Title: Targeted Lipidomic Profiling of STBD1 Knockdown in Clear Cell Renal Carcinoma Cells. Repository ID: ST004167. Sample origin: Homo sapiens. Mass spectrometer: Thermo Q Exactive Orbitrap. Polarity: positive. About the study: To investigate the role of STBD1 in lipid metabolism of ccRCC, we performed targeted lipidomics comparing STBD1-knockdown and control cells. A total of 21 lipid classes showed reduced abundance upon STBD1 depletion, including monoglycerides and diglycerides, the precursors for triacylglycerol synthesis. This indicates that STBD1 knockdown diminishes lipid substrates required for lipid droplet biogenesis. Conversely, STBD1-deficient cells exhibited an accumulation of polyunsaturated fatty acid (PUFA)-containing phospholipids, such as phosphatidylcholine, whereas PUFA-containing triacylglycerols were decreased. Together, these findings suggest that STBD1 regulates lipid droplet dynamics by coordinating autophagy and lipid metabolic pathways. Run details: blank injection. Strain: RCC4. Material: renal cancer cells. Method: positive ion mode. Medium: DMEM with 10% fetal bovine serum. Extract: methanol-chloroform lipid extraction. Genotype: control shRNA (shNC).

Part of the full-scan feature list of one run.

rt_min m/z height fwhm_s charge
15.07 984.7995 4.9e4 7 1
15.07 527.4353 4.8e4 76 -
15.07 1010.8154 4.4e4 6 -
15.07 1030.8200 3.9e4 8 1
15.07 261.1309 3.8e4 206 -
15.07 400.8276 2.9e4 11 -
15.07 383.2793 2.3e4 31 -
15.09 579.6190 2.9e5 6 -
15.09 443.3350 2.9e4 28 -
15.09 343.2480 2.7e4 39 -
15.09 201.1485 2.6e4 38 -
15.12 636.6656 4.7e4 8 -
15.12 1019.0118 2.4e4 8 -
15.15 702.6742 2.0e5 7 1
15.15 680.6927 1.8e5 7 1
15.15 510.0100 7.1e4 7 2
15.20 1425.9810 2.4e4 11 1
15.20 1443.0091 2.2e4 12 1
15.23 883.7417 3.9e4 7 1
15.23 1447.9616 2.9e4 13 1
15.29 1469.0222 2.5e4 16 1
15.31 729.6373 1.6e5 10 1
15.34 755.6534 7.0e4 7 1
15.34 877.7840 5.2e4 8 -
15.42 907.7291 4.6e5 6 1
15.42 901.6469 3.8e5 6 1
15.42 606.6550 3.7e5 6 1
15.42 241.2161 6.1e4 33 -
15.42 577.4242 5.2e4 10 -
15.42 217.1949 4.7e4 10 -
15.42 441.2998 3.6e4 5 -
15.42 412.8534 3.6e4 18 -
15.42 295.9566 3.4e4 44 -
15.42 281.1746 3.2e4 28 -
15.42 356.3523 2.6e4 21 -
15.42 262.1801 2.6e4 62 -
15.42 1375.9658 2.5e4 8 -
15.42 541.4509 2.5e4 40 -
15.42 225.2091 2.5e4 49 -
15.42 209.1172 2.5e4 24 -
15.42 227.1640 2.4e4 41 -
15.42 203.1795 2.3e4 10 -
15.42 300.2534 2.2e4 26 -
15.45 1244.3628 3.7e5 6 1
15.45 1243.3627 2.8e5 6 -
15.45 766.6921 1.9e5 8 1
15.45 740.6768 1.4e5 6 -
15.45 745.6325 1.0e5 6 -
15.45 928.7731 7.5e4 15 1
15.45 902.7572 7.3e4 15 1
15.45 1445.9428 5.7e4 8 1
15.45 944.7706 5.0e4 8 1
15.45 949.7268 4.2e4 8 -
15.45 547.4725 3.9e4 10 -
15.45 327.2895 3.1e4 28 -
15.45 1397.9459 2.7e4 7 1
15.45 414.2701 2.7e4 194 -
15.45 241.2218 2.3e4 26 -
15.48 771.6477 1.3e5 10 1
15.48 1419.0073 8.5e4 13 1
15.48 1401.9816 8.3e4 10 1
15.48 1423.9621 8.0e4 11 1
15.48 549.4883 6.4e4 11 -
15.48 1467.9296 3.0e4 15 -
15.50 718.8168 3.4e5 7 -
15.50 575.5041 3.0e5 15 1
15.50 842.7250 3.5e4 13 -
15.53 1445.0235 1.3e5 11 1
15.53 1449.9786 1.3e5 10 1
15.53 1427.9973 1.2e5 11 1
15.53 792.7083 9.8e4 13 1
15.53 797.6636 9.2e4 13 1
15.53 1471.9593 7.4e4 10 1
15.53 573.4885 5.2e4 10 1
15.53 1493.9443 4.9e4 10 1
15.53 528.5365 3.8e4 8 -
15.53 847.6792 3.3e4 13 -
15.56 620.6712 1.6e5 7 -
15.56 1058.8738 5.0e4 13 1
15.56 1068.8784 4.0e4 7 -
15.56 641.5123 3.5e4 11 -
15.56 1032.8579 2.6e4 8 1
15.56 1056.0657 2.6e4 10 -
15.59 694.6140 2.3e5 7 -
15.59 1471.0387 1.5e5 10 1
15.59 1475.9950 1.2e5 10 1
15.59 1455.0166 1.2e5 10 -
15.59 1497.9740 7.2e4 10 1
15.59 599.5043 5.9e4 11 -
15.59 1519.9591 4.7e4 8 1
15.61 728.6187 2.2e5 6 1
15.61 723.6640 1.1e5 6 -
15.61 970.7869 9.0e4 6 1
15.61 975.7422 8.4e4 6 1
15.61 744.5927 7.0e4 6 1
15.61 473.2653 6.4e4 13 1
15.61 367.3361 4.6e4 8 -
15.61 1001.7587 4.4e4 10 1
15.61 996.8021 4.0e4 6 -
15.61 385.3481 4.0e4 11 -
15.64 823.6797 1.2e5 10 1
15.64 818.7242 1.1e5 15 1
15.67 849.6948 1.0e5 19 -
15.67 873.6955 9.9e4 7 -
15.67 868.7402 8.3e4 7 1
15.67 915.6847 3.4e4 11 -
15.67 519.5313 2.9e4 13 -
15.67 731.7140 2.4e4 72 -
15.67 759.6489 2.3e4 8 -
15.69 894.7550 1.6e5 6 1
15.69 899.7109 1.2e5 8 1
15.69 754.6921 4.5e4 8 -
15.69 1460.0415 3.5e4 10 -
15.69 1437.9793 2.7e4 11 -
15.69 325.2736 2.6e4 16 -
15.69 1434.0257 2.5e4 16 -
15.69 590.5231 2.5e4 10 -
15.69 722.5291 2.3e4 53 -
15.72 1303.3670 5.9e5 5 -
15.72 1318.3823 3.6e5 5 1
15.72 1317.3815 2.5e5 5 -
15.72 369.3516 1.5e5 6 1
15.72 294.9519 1.2e5 189 -
15.72 801.8535 8.9e4 11 -
15.72 416.2152 8.4e4 159 -
15.72 780.7077 7.4e4 10 1
15.72 785.6634 6.7e4 10 -
15.72 1463.9933 4.2e4 8 -
15.72 1442.0122 4.1e4 13 1
15.72 225.1483 2.6e4 26 -
15.72 1497.0525 2.6e4 16 1
15.72 214.2528 2.5e4 32 -
15.72 255.1588 2.5e4 26 -
15.72 1486.9787 2.3e4 10 -
15.75 920.7709 1.5e5 11 1
15.75 925.7263 1.2e5 10 1
15.75 744.8329 2.7e4 14 -
15.75 312.2532 2.2e4 26 -
15.75 298.2742 2.2e4 80 -
15.77 951.7419 1.3e5 10 1
15.77 806.7236 9.8e4 13 1
15.77 811.6791 7.6e4 11 1
15.77 998.8170 7.2e4 19 1
15.77 1469.9429 4.1e4 11 -
15.77 707.4921 2.8e4 100 -
15.77 1377.9807 2.6e4 6 -
15.77 882.7554 2.6e4 14 -
15.77 1399.9643 2.3e4 6 -
15.80 575.5040 5.2e5 11 1
15.80 946.7866 1.9e5 8 1
15.80 972.8016 1.8e5 10 1
15.80 977.7580 1.3e5 8 1
15.80 549.4882 1.2e5 18 1
15.80 1473.9737 1.2e5 11 1
15.80 1425.9785 8.7e4 10 1
15.80 1421.0233 8.3e4 11 1
15.80 1003.7725 5.5e4 19 -
15.80 1447.9589 4.2e4 10 1
15.80 503.3202 3.7e4 40 -
15.83 827.8699 4.0e5 6 1
15.83 1447.0393 3.1e5 10 1
15.83 1430.0125 2.8e5 10 1
15.83 1478.0099 2.7e5 10 1
15.83 1451.9949 2.5e5 10 1
15.83 578.5233 1.4e5 10 -
15.83 1495.9590 9.9e4 11 1
15.83 1403.9987 8.7e4 11 1
15.83 473.2652 8.5e4 11 1
15.83 576.4183 4.0e4 34 -
15.83 643.5287 3.7e4 13 -
15.83 1485.9720 3.5e4 11 -
15.83 683.6821 2.9e4 6 -
15.83 580.5385 2.9e4 52 -
15.83 752.5649 2.6e4 50 -
15.83 568.5671 2.4e4 36 -
15.83 477.3804 2.4e4 90 -
15.85 870.7552 4.0e5 6 1
15.85 1456.0281 3.5e5 8 1
15.85 1473.0542 3.4e5 10 1
15.85 875.7106 2.6e5 6 1
15.85 844.7400 1.8e5 8 1
15.85 1499.9903 1.1e5 10 1
15.85 1521.9739 8.9e4 11 1
15.85 832.7395 6.7e4 13 1
15.85 850.6980 6.5e4 6 -
15.85 858.7555 5.5e4 8 1
15.85 440.2171 5.4e4 208 -
15.85 837.6957 5.0e4 8 1
15.85 891.6851 4.8e4 8 -
15.85 428.3850 4.3e4 50 -
15.85 863.7101 3.3e4 15 -
15.85 1579.9288 2.2e4 6 1
15.88 757.6684 7.9e4 8 -
15.88 627.5349 6.4e4 11 -
15.91 836.7706 1.3e5 6 1
15.91 878.8177 1.3e5 6 -
15.91 810.7545 9.7e4 5 -
15.91 864.8012 7.7e4 6 -
15.91 908.7708 5.1e4 6 -
15.91 1500.0727 4.6e4 6 -
